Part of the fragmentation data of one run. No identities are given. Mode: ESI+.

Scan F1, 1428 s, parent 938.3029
strong (>30%): 237.0791
medium (5-30%): 238.0797 239.0759
weak (<5%): 207.0686 221.0838 223.0634 311.0969

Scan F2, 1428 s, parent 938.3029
strong (>30%): 237.0168 238.0096
medium (5-30%): 207.0510 239.0886 311.0519 312.1068 354.9955 371.0896
weak (<5%): 313.1635 357.0638 385.0257 459.2177 683.2066 757.1102

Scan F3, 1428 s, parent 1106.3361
strong (>30%): 1057.2640
medium (5-30%): 1055.5117 1056.6210 1074.9338

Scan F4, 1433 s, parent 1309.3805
strong (>30%): 355.0361 1261.2467 1275.2123
medium (5-30%): 341.0342 356.1115 429.0885 430.0504 431.0536 502.9955 505.3109 1133.9191 1163.8884 1221.8994 1259.7278

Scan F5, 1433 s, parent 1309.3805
strong (>30%): 429.0906 503.0666 1220.9292 1259.5234 1260.3297 1274.2854
medium (5-30%): 341.1101 355.0800 356.0461 504.1543 1086.7089 1132.8932 1244.0864 1250.8838

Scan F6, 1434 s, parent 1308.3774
strong (>30%): 355.1325 429.0908 503.1851 1258.2538 1259.3739 1273.5481
medium (5-30%): 325.0319 341.1071 359.0496 445.1396 576.8737 1220.1179 1255.1621 1256.6882

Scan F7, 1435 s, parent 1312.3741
strong (>30%): 429.2278 1262.1758 1263.3154
medium (5-30%): 283.1247 341.0337 355.1181 356.0865 357.2770 430.0924 430.9536 503.2910 504.1918 505.1041 1277.3245

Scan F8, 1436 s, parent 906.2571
strong (>30%): 149.0448 221.0843 281.0511 341.0176 355.0701 359.0284 429.0886
medium (5-30%): 147.0655 207.0324 225.0429 266.9990 285.0095 299.0617 400.9847

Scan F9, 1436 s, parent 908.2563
strong (>30%): 147.0656 149.0448 221.0843 225.0429 281.0511 341.0175 342.0181 343.0155 355.0700 356.0704 357.0674 359.0284
medium (5-30%): 207.0324 299.0617

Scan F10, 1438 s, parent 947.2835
strong (>30%): 647.7659 708.5972 771.8794 779.0500 804.9358 864.8187 886.6709 888.4791 889.6993 907.9296 912.1866 919.9291 929.0239 934.7990

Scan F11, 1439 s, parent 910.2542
strong (>30%): 149.0445 221.0840 222.0846 223.0803 225.0427 281.0505 283.0478 341.0168 342.0173 343.0149 355.0691 356.0702 357.0667 361.0263

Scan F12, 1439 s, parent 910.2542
strong (>30%): 355.0892 356.0928 357.0646 429.1203 430.1314 431.1041 432.0963
medium (5-30%): 281.0356 341.0319 342.0172 343.0109 358.0681 359.0563 433.0823

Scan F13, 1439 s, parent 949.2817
strong (>30%): 652.5870 837.9163 863.7983 889.3777 891.6660
medium (5-30%): 429.0334 838.8572 845.1524 903.6387 909.4406 913.2139 923.8664 931.4548 932.3532

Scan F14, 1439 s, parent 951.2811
strong (>30%): 535.0197 729.0919 759.1501 862.9734 864.0355 866.8518 891.7549 920.7475 933.6989 934.8519
medium (5-30%): 430.2871 713.1935 865.7267 892.7719

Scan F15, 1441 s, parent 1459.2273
strong (>30%): 1248.9447 1322.9017 1337.0248 1410.9968
medium (5-30%): 1160.9777 1235.0082 1248.0468 1321.7921 1336.1718 1352.1072 1353.0081 1410.0829 1425.0941 1426.9788

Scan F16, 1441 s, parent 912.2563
strong (>30%): 149.0447 221.0843 223.0808 283.0481 342.0178 343.0154 344.0154 345.0130 356.0706 357.0674 358.0677 359.0643 361.0260 910.6655

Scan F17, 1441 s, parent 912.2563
strong (>30%): 356.0968 357.0565 358.0534 430.1306 431.0857 432.0805 433.0790 434.0682
medium (5-30%): 342.0403 343.0173 355.0814 359.0612 429.1103 894.0953

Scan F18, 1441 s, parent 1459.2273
strong (>30%): 1248.0247 1322.0248 1335.2909 1336.0884 1410.0500
medium (5-30%): 1233.9518 1246.9689 1321.0311 1351.0579 1352.1191 1409.1962 1423.3068 1424.2358 1426.1272

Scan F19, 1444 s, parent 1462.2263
strong (>30%): 1324.1238 1325.1333 1338.2860 1339.1691 1412.1986 1413.1509
medium (5-30%): 1236.1416 1237.0587 1250.1221 1251.0907 1337.3424 1355.1570 1427.3114 1429.2953

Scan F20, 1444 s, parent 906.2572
strong (>30%): 149.0447 221.0841 281.0509 341.0174 355.0697 359.0282 429.0880
medium (5-30%): 147.0654 207.0322 225.0428 266.9987 285.0095 299.0616 415.0366

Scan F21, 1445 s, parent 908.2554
strong (>30%): 149.0446 221.0841 225.0426 281.0508 341.0169 342.0174 343.0151 355.0697 356.0699 357.0670 359.0280
medium (5-30%): 147.0653 207.0323 299.0607

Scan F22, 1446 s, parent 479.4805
strong (>30%): 425.4562
medium (5-30%): 405.4809
weak (<5%): 387.4627 407.4645

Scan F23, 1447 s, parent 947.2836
strong (>30%): 708.4539 837.7447 864.7135 887.0453 887.8701 889.5475 903.5389 905.0325 911.6608 916.8090 920.8057 925.6188 928.9264
medium (5-30%): 933.5798

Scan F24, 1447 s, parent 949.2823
strong (>30%): 837.7160 838.7563 851.2209 863.7941 889.7649 911.7350 913.8863 918.9734 922.9922 931.0687 931.8141
medium (5-30%): 865.0265 899.9228 935.7539

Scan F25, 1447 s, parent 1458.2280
strong (>30%): 1321.1329 1335.0894 1409.0736
medium (5-30%): 1159.0811 1173.0631 1233.1150 1247.1165 1261.2771 1351.0088 1423.3743 1425.2539
weak (<5%): 1144.9667 1320.4757 1422.6901

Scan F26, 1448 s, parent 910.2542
strong (>30%): 147.0652 149.0448 221.0842 222.0855 223.0810 281.0510 283.0473 341.0172 342.0182 343.0154 355.0699 356.0700 357.0677 361.0251

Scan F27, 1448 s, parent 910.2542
strong (>30%): 355.0371 357.0139 429.0670 430.0956 431.0720 432.0653 433.0606
medium (5-30%): 340.9474 342.0961 343.0067 356.0487 357.9759 358.9892 892.9253

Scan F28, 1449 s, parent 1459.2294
strong (>30%): 1323.1206 1337.1709 1411.1853
medium (5-30%): 1160.8832 1234.2184 1235.1060 1249.1576 1322.2831 1336.3896 1352.3531 1353.1666 1410.3229 1425.1478 1427.1616

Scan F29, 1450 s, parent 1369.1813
strong (>30%): 1336.0284
medium (5-30%): 1173.9816 1247.9659 1335.1799
weak (<5%): 1160.0117 1246.9254

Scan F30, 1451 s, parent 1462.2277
strong (>30%): 1251.0088 1324.0591 1324.9869 1338.1409 1339.0221 1412.0039 1413.0012
medium (5-30%): 1236.0117 1236.9492 1250.0125 1337.1525 1355.0513 1426.1116 1427.0779

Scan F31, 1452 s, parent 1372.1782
strong (>30%): 1338.6982 1339.3303
medium (5-30%): 1250.3124 1251.1647
weak (<5%): 1163.1208 1177.1722 1355.1908

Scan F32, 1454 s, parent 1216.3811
strong (>30%): 683.1370 685.4683 857.7170 1016.6368 1025.1388 1037.9133 1041.4402 1055.0594 1078.2209 1102.8853 1167.1172 1179.2220 1199.0844 1202.6691

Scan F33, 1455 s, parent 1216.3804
strong (>30%): 723.7513 818.2936 876.8643 922.5804 961.6788 1040.0912 1128.0475 1159.8743 1172.7017 1175.4396 1178.0842 1207.5221
medium (5-30%): 965.9077 1058.0690

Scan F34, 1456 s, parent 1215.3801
strong (>30%): 1127.1746
medium (5-30%): 711.0406 852.1494 852.9243 919.2443 951.1803 978.9049 1053.1238 1076.3381 1124.1493 1125.5608 1164.9325 1177.3060 1183.1914

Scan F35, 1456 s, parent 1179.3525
strong (>30%): 1130.3523 1179.3427
medium (5-30%): 1129.7009
weak (<5%): 906.3356 908.3281

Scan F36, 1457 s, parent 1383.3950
strong (>30%): 355.0859 429.0991 1335.0270
medium (5-30%): 325.0633 341.1081 356.1029 357.2074 430.1676 431.1743 503.0844 874.1635 1296.0851 1333.6841 1349.4121

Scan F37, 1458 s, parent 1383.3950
strong (>30%): 355.1906 429.1164 503.1577 1333.3502 1334.2822 1348.4779
medium (5-30%): 281.0995 341.0752 356.0738 430.1609 1206.9990 1294.8519 1332.0198 1347.0966

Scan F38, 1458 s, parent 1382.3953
strong (>30%): 341.0575 355.1390 429.0924 503.1707 1332.7676 1333.4811
medium (5-30%): 281.1287 325.0933 1051.1956 1125.2494 1294.1956 1331.4127 1346.5614 1347.4745

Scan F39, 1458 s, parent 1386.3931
strong (>30%): 430.2056 431.1211 1336.4635 1337.3025
medium (5-30%): 341.0688 355.2437 357.1410 429.1119 503.1230 504.2256 506.0450 1298.1562 1320.9902 1350.9821

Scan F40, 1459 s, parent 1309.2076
strong (>30%): 1189.1915 1276.6012 1277.2837
medium (5-30%): 1101.1742 1115.1688 1188.2844 1293.1782
weak (<5%): 1100.2909

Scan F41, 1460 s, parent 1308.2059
strong (>30%): 1187.0000 1275.1516
medium (5-30%): 1098.9810 1113.0110 1274.5248 1290.9971
weak (<5%): 1024.9729

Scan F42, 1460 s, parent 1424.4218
strong (>30%): 1086.9595 1249.1235 1337.2266 1406.4517 1407.2104 1408.4025 1409.2671 1411.4761
medium (5-30%): 715.9851 745.0945 769.3016 1168.8138 1181.5032 1341.4309

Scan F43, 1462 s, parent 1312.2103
strong (>30%): 1191.1580 1279.0522
medium (5-30%): 1103.1007 1190.2867 1295.2357
weak (<5%): 1117.1561 1189.0990 1294.5424

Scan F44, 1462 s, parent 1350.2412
strong (>30%): 559.1544 963.6196 997.9698 1112.9796 1128.4912 1129.4479 1175.0938 1188.8779 1211.6331 1222.4341 1263.2207 1304.9823 1319.2504 1332.9637

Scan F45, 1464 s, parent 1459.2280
strong (>30%): 1336.2579 1337.1809 1411.1870 1425.2483
medium (5-30%): 1235.1683 1248.1935 1249.1058 1322.2704 1323.1487 1352.2654 1353.1552 1410.2374 1424.4130 1427.1465

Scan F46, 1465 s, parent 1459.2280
strong (>30%): 1248.2325 1322.1163 1335.2975 1336.1927 1352.1715 1410.2102 1424.2909
medium (5-30%): 1160.1486 1234.0781 1247.0656 1321.1661 1351.1075 1409.4491 1423.6117

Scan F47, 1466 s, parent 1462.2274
strong (>30%): 1325.1091 1338.1829 1339.1923 1413.0483 1427.2014
medium (5-30%): 1237.1493 1250.1993 1251.1379 1324.0785 1354.2162 1355.1709 1411.9840 1426.5210 1429.2018

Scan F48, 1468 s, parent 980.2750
strong (>30%): 149.0447 221.0840 225.0430 281.0508 299.0615 341.0175 355.0698 359.0280
medium (5-30%): 147.0655 207.0318 285.0100 400.9825 415.0361 429.0878

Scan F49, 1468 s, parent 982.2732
strong (>30%): 147.0656 149.0448 221.0843 225.0429 281.0510 282.0514 299.0616 341.0176 342.0182 343.0156 355.0701 359.0284
medium (5-30%): 207.0324 415.0367

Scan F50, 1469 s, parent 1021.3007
strong (>30%): 576.6333 663.8665 832.6783 851.8266 878.9570 881.0513 936.6876 962.0070 962.9868 985.7272 1000.3805
medium (5-30%): 852.7177 853.6681 960.7337

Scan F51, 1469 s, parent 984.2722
strong (>30%): 147.0654 149.0447 221.0841 223.0806 225.0428 281.0509 282.0512 283.0482 299.0615 341.0172 342.0180 343.0152 355.0698 357.0674

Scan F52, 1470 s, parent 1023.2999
strong (>30%): 434.4498 818.4222 837.9897 850.9074 938.8434 960.0430 963.7589 993.6958 994.7275 999.4246 1004.3852 1005.7971 1013.6929 1021.7368

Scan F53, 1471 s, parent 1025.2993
strong (>30%): 610.3278 658.5789 797.8792 803.0281 836.7971 862.9830 892.7512 937.1860 938.0240 939.5807 964.3687 994.9133 996.7910 1007.9258

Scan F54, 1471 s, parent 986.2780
strong (>30%): 147.0656 149.0448 221.0844 222.0847 223.0809 225.0430 281.0511 282.0515 283.0484 341.0173 342.0179 343.0155 344.0155 357.0675

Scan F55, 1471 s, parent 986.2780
strong (>30%): 281.1187 282.1476 283.0887 343.0457 357.1019 429.1257 430.2077 431.1491 432.1410 433.1276 504.1588 505.1660 506.1600 507.1334

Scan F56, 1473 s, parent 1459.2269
strong (>30%): 1249.0830 1322.9448 1336.3348 1337.1459 1424.5536 1425.2209
medium (5-30%): 1235.0115 1262.2570 1263.1385 1352.4333 1353.1743 1411.2324 1427.3314 1443.1680

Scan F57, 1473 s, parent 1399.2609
strong (>30%): 1189.1138 1277.0808 1351.1313
medium (5-30%): 1101.0519 1175.0322 1188.0856 1263.1484 1276.2532 1292.2994 1293.0867 1350.4576 1364.3501 1365.1522 1367.2467

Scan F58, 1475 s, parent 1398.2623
strong (>30%): 1188.1594 1276.1730
medium (5-30%): 1100.0093 1114.1423 1174.0399 1187.1117 1262.1276 1275.2926 1290.9979 1292.1031 1350.1292 1363.4642 1364.2485 1366.1136

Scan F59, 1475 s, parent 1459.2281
strong (>30%): 1248.0848 1335.1772 1336.1067 1424.1975
medium (5-30%): 1233.9774 1247.0895 1262.2222 1321.1174 1322.0687 1351.4102 1352.0946 1409.9185 1423.4897 1426.1918

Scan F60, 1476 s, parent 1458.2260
strong (>30%): 1246.9243 1334.9681 1422.9531
medium (5-30%): 1158.8794 1172.9940 1232.9465 1261.1510 1320.9266 1350.9443 1369.9963 1408.1758 1409.1737 1425.1357
weak (<5%): 1333.6564

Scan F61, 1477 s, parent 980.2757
strong (>30%): 149.0446 221.0841 225.0427 281.0508 299.0613 341.0173 355.0696 359.0281 415.0362
medium (5-30%): 147.0654 207.0322 266.9985 285.0092 429.0880

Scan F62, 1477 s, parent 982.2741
strong (>30%): 147.0654 149.0446 221.0839 225.0426 281.0506 282.0507 299.0612 341.0172 342.0171 355.0693 359.0279 415.0359
medium (5-30%): 207.0323 356.0698

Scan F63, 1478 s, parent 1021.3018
strong (>30%): 664.5546 878.8769 903.8590 937.6580 963.9170 979.8212 982.7074 984.8245 986.6571 994.6108
medium (5-30%): 672.7029 851.7800 978.2168 1004.0778

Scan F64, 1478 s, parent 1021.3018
strong (>30%): 902.6881 904.7576 961.7689 1002.8246 1003.8434
medium (5-30%): 511.3995 903.7917 935.5880 936.7802 945.7247 960.5256 962.7130 963.7699 1014.5380

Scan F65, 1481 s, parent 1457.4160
strong (>30%): 355.0418 429.1874 503.1832 1407.8108 1408.5201 1422.3268
medium (5-30%): 341.0853 342.0934 430.1994 504.1168 1170.2604 1405.2125 1406.5305 1407.1389

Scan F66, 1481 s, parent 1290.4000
strong (>30%): 967.1200 1128.8186 1187.0081 1211.8842 1246.8535 1254.5264 1261.6082 1272.6694 1273.7654 1274.6897 1278.7729
medium (5-30%): 888.6622 1232.7684 1263.5023

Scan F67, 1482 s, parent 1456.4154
strong (>30%): 355.1070 429.1843 503.1391 1407.2549 1421.3267
medium (5-30%): 325.0861 341.1092 577.1300 1185.3890 1368.0592 1391.3317 1405.2354 1406.1749 1420.0858

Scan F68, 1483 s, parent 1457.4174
strong (>30%): 1336.2792 1352.1534 1410.1298
medium (5-30%): 355.0451 356.1405 429.2085 430.1812 1247.3131 1248.1141 1335.2843 1409.0763 1423.2511 1424.2976 1426.3629

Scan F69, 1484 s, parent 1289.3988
strong (>30%): 805.9700 972.1774 1043.7776 1229.1569 1235.9062 1237.7616 1238.8544 1239.7406 1252.7634 1271.8328 1274.7086
medium (5-30%): 873.0182 1172.9884 1224.9530

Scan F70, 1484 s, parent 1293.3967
strong (>30%): 324.8768 340.9551 355.0290 356.1972 371.2083 429.0735 430.1790 445.1657 446.2295 503.9861 1101.1947 1189.1281 1204.7943 1277.1146

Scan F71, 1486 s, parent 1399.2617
strong (>30%): 1189.1555 1276.9707
medium (5-30%): 1101.1791 1175.1809 1188.1392 1262.8774 1275.0823 1292.6255 1293.2743 1350.4866 1351.2284 1365.3405 1367.0494 1399.2515

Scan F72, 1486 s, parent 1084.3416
strong (>30%): 237.0791
medium (5-30%): 197.0169 207.0692 275.2144 311.0098 442.1185 447.0093 538.6411 542.1176 604.6947 885.2216 933.0408 953.9545 1055.0308

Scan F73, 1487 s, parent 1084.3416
strong (>30%): 237.0569
medium (5-30%): 281.0116 311.1008 355.1112 370.9781 385.1018 429.1432 459.1391 533.1659 607.2122 681.2902 755.1940 829.2192 1052.3702

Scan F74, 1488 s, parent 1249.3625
strong (>30%): 1129.0492 1201.3824 1217.1390
medium (5-30%): 979.3262 1041.1665 1055.1810 1200.6628 1233.1149
weak (<5%): 1142.6344 1143.3672 1199.7605

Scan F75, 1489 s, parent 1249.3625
strong (>30%): 1200.2449 1216.0883
medium (5-30%): 978.2891 1040.1423 1054.1965 1128.1595 1142.2808 1199.0690 1232.2106
weak (<5%): 966.1711 1053.3270 1127.2017

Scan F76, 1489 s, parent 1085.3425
strong (>30%): 237.0153
medium (5-30%): 238.0029 239.0854 311.1821 354.9873 371.2525 372.1240 535.1146 609.1941 683.0193 757.1815 831.5609 997.9735 1026.3342

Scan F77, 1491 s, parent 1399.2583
strong (>30%): 1188.0432 1276.0668 1292.2373 1363.9554
medium (5-30%): 1099.9587 1114.0128 1173.9839 1187.0802 1262.0814 1275.0504 1291.5859 1310.8600 1350.0780
weak (<5%): 1366.0099

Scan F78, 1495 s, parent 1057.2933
strong (>30%): 281.0349 355.0716 356.0688 357.0572 429.0874 430.0850 431.0857 504.1180 505.1074
medium (5-30%): 282.0429 283.0374 358.0621 503.0866 1040.1582

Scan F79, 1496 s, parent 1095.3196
strong (>30%): 761.6062 1035.7766 1045.8093 1053.9313 1056.9297 1059.8004 1066.3461 1070.9462 1071.6252 1075.9834 1076.7975 1077.7166 1082.6624 1084.6234

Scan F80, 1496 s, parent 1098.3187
strong (>30%): 1043.6549 1046.7087 1050.0269 1063.5302 1074.0466 1079.9584 1080.8251 1081.8716 1084.5476 1085.4413 1090.4515
medium (5-30%): 1051.0259 1072.7838 1075.6027

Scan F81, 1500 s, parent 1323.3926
strong (>30%): 1274.6158 1275.4011
medium (5-30%): 1053.4457 1273.7827
weak (<5%): 979.3970 1052.4608

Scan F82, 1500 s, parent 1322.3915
strong (>30%): 1273.3615
medium (5-30%): 1051.2371 1272.4353
weak (<5%): 977.2248

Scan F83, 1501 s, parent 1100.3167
strong (>30%): 476.4424 1011.9929 1042.5431 1049.4453 1050.4382 1055.0122 1074.9260 1075.9756 1077.1021 1078.0291 1082.6178 1083.5731 1089.5243
medium (5-30%): 1059.7273

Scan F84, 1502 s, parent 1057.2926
strong (>30%): 281.0283 355.1230 356.1549 357.0632 358.1544 429.0789 430.1417 431.1883
medium (5-30%): 282.2123 283.1870 432.1130 503.2612 504.2114 505.2898

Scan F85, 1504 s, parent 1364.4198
strong (>30%): 752.2321 933.7943 1114.8949 1161.8690 1275.4481 1305.2638 1311.2441 1316.6288 1325.4873 1346.6543 1349.3716
medium (5-30%): 741.5587 887.8383 1337.6311

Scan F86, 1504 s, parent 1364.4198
strong (>30%): 1114.1079 1188.2959 1248.7788 1259.8362 1280.2306 1301.9452 1303.5854 1304.9584 1309.6954 1312.6135 1314.8342 1338.4874 1345.8105 1346.5988

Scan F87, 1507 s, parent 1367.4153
strong (>30%): 340.9581 355.1389 371.1770 372.1464 415.0401 429.1123 445.0894 1278.5006 1306.9591
medium (5-30%): 281.1227 430.1238 503.4087 1145.0011 1279.2950

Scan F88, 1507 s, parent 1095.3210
strong (>30%): 1036.0077 1065.6362 1074.8593 1076.9393 1077.7561 1078.8491 1086.7062
medium (5-30%): 733.6707 813.8790 964.3661 1049.7031 1067.4467 1075.9952 1088.1770

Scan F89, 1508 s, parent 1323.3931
strong (>30%): 1274.7286 1275.3534
medium (5-30%): 1052.3328 1053.3485 1273.7560

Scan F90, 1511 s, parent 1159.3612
strong (>30%): 237.1441 311.1000 355.0383 1072.1027
medium (5-30%): 238.2372 238.9996 281.1350 356.1746 371.1448 430.1483 608.4971 905.2825 938.0201 979.3276

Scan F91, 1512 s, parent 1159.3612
strong (>30%): 237.0203 238.0646 311.0495 355.1040 429.0987
medium (5-30%): 281.0067 356.0237 371.1245 385.1857 430.1600 608.2312 682.1982 904.3800 1071.0259

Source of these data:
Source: Homo sapiens
Material: plasma
Method: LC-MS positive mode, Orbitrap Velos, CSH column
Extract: modified Folch chloroform/methanol
Title: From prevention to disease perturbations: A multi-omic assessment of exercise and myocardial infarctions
